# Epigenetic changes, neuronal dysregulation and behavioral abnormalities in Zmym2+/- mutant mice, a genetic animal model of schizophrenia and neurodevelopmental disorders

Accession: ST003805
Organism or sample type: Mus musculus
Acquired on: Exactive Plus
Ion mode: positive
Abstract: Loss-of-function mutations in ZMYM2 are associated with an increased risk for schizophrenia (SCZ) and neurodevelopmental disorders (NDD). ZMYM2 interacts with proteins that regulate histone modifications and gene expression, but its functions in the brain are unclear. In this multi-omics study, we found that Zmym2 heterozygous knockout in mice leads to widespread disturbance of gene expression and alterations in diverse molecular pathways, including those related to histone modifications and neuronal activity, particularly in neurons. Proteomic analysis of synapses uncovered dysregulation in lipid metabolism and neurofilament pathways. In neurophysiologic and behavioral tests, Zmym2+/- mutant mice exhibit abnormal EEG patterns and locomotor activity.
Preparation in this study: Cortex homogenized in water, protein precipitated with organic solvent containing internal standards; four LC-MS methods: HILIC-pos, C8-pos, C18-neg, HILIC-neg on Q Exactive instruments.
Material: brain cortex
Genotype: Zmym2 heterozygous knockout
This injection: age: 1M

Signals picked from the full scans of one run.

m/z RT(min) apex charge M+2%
804.685 10.32 2.2e5 1 18
694.636 10.32 1.2e5 1 -
515.481 10.33 1.8e5 - -
561.362 10.35 1.1e5 1 -
809.625 10.35 7.3e4 - -
510.526 10.36 2.3e5 1 -
450.158 10.36 1.5e5 - -
524.578 10.36 7.8e4 - -
830.603 10.36 7.4e4 1 -
493.499 10.36 1.6e5 1 -
626.573 10.36 1.0e5 - -
808.622 10.37 1.4e5 - -
823.665 10.37 2.1e5 1 -
830.700 10.37 1.3e5 1 -
880.680 10.37 8.1e4 1 -
524.540 10.37 7.4e4 - -
548.539 10.38 2.0e5 1 -
788.650 10.38 1.7e5 - -
920.713 10.38 1.1e5 - -
553.497 10.38 1.1e5 - -
862.713 10.40 2.7e5 1 18
838.715 10.40 2.4e5 1 -
843.671 10.40 1.6e5 - -
840.729 10.41 1.1e5 1 -
744.595 10.42 1.2e5 1 -
945.812 10.42 2.5e5 1 26
860.641 10.42 8.0e4 1 -
923.830 10.43 8.4e4 1 -
849.679 10.43 8.3e4 - -
749.552 10.43 8.1e4 1 -
896.713 10.45 1.0e5 1 -
868.679 10.45 7.1e4 1 -
503.481 10.45 1.4e5 1 -
686.646 10.45 7.7e4 1 -
498.526 10.46 7.8e4 - -
812.655 10.46 2.1e5 1 -
615.578 10.47 1.1e5 - -
536.542 10.48 2.4e5 - -
541.497 10.48 1.4e5 1 -
710.631 10.48 8.9e4 1 -
619.529 10.48 1.6e5 - -
519.515 10.48 7.7e4 - -
633.581 10.48 1.3e5 1 -
614.573 10.49 2.3e5 - -
865.676 10.51 8.1e4 1 -
675.592 10.52 1.1e5 - -
978.572 10.53 1.1e5 3 -
979.241 10.54 1.6e5 - -
979.574 10.54 1.1e5 - -
670.636 10.54 8.1e4 1 -
657.581 10.54 3.5e5 1 -
652.625 10.55 1.2e5 1 -
367.321 10.55 1.1e5 - -
673.555 10.55 7.2e4 1 -
383.331 10.55 7.2e4 - -
659.596 10.56 2.1e5 1 -
830.663 10.56 1.4e5 1 -
962.682 10.56 9.9e4 - -
894.694 10.57 6.0e5 1 18
979.671 10.57 1.6e5 1 -
369.337 10.57 1.2e5 - -
637.614 10.57 8.8e4 1 -
812.657 10.58 1.3e5 - -
817.612 10.59 2.8e5 1 -
833.586 10.59 8.5e4 - -
545.472 10.60 9.1e4 - -
524.542 10.60 5.8e5 - -
974.759 10.60 1.1e5 1 -
529.497 10.61 3.6e5 1 -
507.515 10.61 3.7e5 1 -
898.728 10.61 3.4e5 1 18
525.545 10.62 2.2e5 1 -
683.597 10.62 8.4e4 - -
612.594 10.63 3.2e5 1 -
617.549 10.64 2.2e5 1 -
700.660 10.64 7.3e4 - -
696.652 10.65 2.8e5 - -
701.607 10.67 3.9e5 1 12
697.655 10.67 1.4e5 - -
896.638 10.67 9.2e4 1 -
517.497 10.67 8.0e4 1 -
564.573 10.68 3.4e5 - -
840.731 10.68 7.4e4 - -
533.531 10.68 3.4e5 1 -
788.655 10.68 1.2e5 1 -
555.513 10.69 6.5e5 1 9
874.656 10.69 3.4e5 1 20
571.487 10.69 2.0e5 1 -
726.662 10.69 1.8e5 1 -
733.578 10.69 1.5e5 - -
712.647 10.70 6.8e5 1 13
717.603 10.70 4.2e5 1 14
633.545 10.70 1.5e5 1 -
628.589 10.72 2.7e5 1 -
722.667 10.72 1.5e5 1 -
922.729 10.72 8.0e4 - -
727.623 10.72 2.4e5 1 -
1024.775 10.72 1.0e5 1 -
1000.775 10.73 7.3e4 1 -
832.717 10.73 8.6e4 - -
746.701 10.74 9.2e4 1 -
724.719 10.74 7.1e4 - -
626.610 10.76 2.1e5 1 -
631.565 10.76 1.4e5 - -
886.728 10.77 1.8e5 1 23
1074.792 10.77 2.5e5 1 35
577.576 10.79 8.9e4 - -
544.516 10.80 8.2e4 - -
576.573 10.81 2.0e5 - -
538.558 10.82 3.0e5 1 -
543.513 10.82 2.2e5 - -
521.531 10.82 1.7e5 1 -
581.529 10.82 9.7e4 - -
738.662 10.83 1.7e5 1 -
743.619 10.83 1.4e5 1 -
1050.791 10.86 3.9e5 1 27
564.573 10.87 3.3e5 - -
715.623 10.87 8.1e4 - -
547.488 10.87 7.4e4 - -
661.612 10.88 8.0e4 1 -
509.531 10.88 8.6e4 - -
976.777 10.88 7.5e4 - -
531.513 10.89 2.2e5 1 -
526.558 10.89 1.9e5 - -
547.547 10.89 7.0e4 - -
569.528 10.89 1.6e5 1 -
647.560 10.89 1.3e5 - -
236.084 10.89 7.2e4 - -
449.155 10.90 5.8e5 - -
527.561 10.90 8.5e4 - -
847.666 10.90 1.1e5 - -
578.589 10.90 1.0e5 1 -
642.605 10.91 2.0e5 1 -
842.710 10.91 1.3e5 1 -
842.746 10.93 7.6e4 1 -
703.624 10.94 8.8e4 - -
698.668 10.95 7.9e4 1 -
687.627 10.95 9.7e4 1 -
900.744 10.96 2.6e5 1 19
1002.792 10.96 4.1e5 1 22
645.580 10.96 1.8e5 1 -
654.379 10.97 7.4e4 1 -
640.625 10.97 2.7e5 1 -
764.678 10.97 1.3e5 1 -
769.634 10.99 9.9e4 - -
566.624 10.99 8.2e4 - -
1076.806 10.99 1.3e5 1 40
590.589 11.00 7.4e4 - -
1026.791 11.00 1.2e5 1 -
693.546 11.01 1.2e5 - -
688.590 11.01 9.2e4 1 -
752.678 11.01 1.7e5 1 -
757.633 11.01 1.1e5 1 -
557.528 11.03 4.3e5 - -
552.573 11.03 6.3e5 1 -
573.503 11.03 1.4e5 1 -
558.531 11.04 1.6e5 - -
535.546 11.05 3.1e5 1 -
724.683 11.05 4.2e5 1 13
729.639 11.06 6.7e5 1 12
740.678 11.06 6.4e5 1 14
861.681 11.06 1.2e5 1 -
738.699 11.06 1.1e5 1 -
762.607 11.06 8.3e4 - -
1028.807 11.07 4.0e5 1 25
745.636 11.07 3.7e5 1 15
1052.806 11.07 3.1e5 1 -
856.726 11.07 1.5e5 - -
761.607 11.08 1.0e5 - -
540.573 11.08 1.1e5 - -
545.528 11.08 1.0e5 - -
584.546 11.09 1.8e5 - -
599.518 11.09 1.3e5 1 -
592.604 11.09 2.6e5 - -
561.562 11.09 2.0e5 - -
857.728 11.09 8.4e4 - -
583.544 11.10 3.8e5 - -
978.791 11.10 1.3e5 - -
286.311 11.10 8.7e4 - -
662.579 11.10 7.6e4 - -
657.624 11.11 1.4e5 - -
661.576 11.11 1.4e5 - -
853.684 11.11 1.3e5 - -
562.565 11.11 9.6e4 - -
979.795 11.11 7.9e4 - -
790.694 11.12 8.2e4 1 -
656.620 11.13 2.9e5 - -
854.685 11.13 1.1e5 - -
894.738 11.13 7.5e4 - -
778.693 11.14 1.9e5 1 -
783.649 11.15 1.2e5 1 -
766.693 11.18 5.3e5 1 -
771.649 11.18 3.5e5 1 15
1005.810 11.18 1.7e5 - -
787.624 11.18 1.1e5 - -
605.608 11.18 8.5e4 - -
654.641 11.20 3.1e5 1 -
358.368 11.20 2.8e5 1 -
1004.806 11.20 2.6e5 - -
609.560 11.20 7.5e4 - -
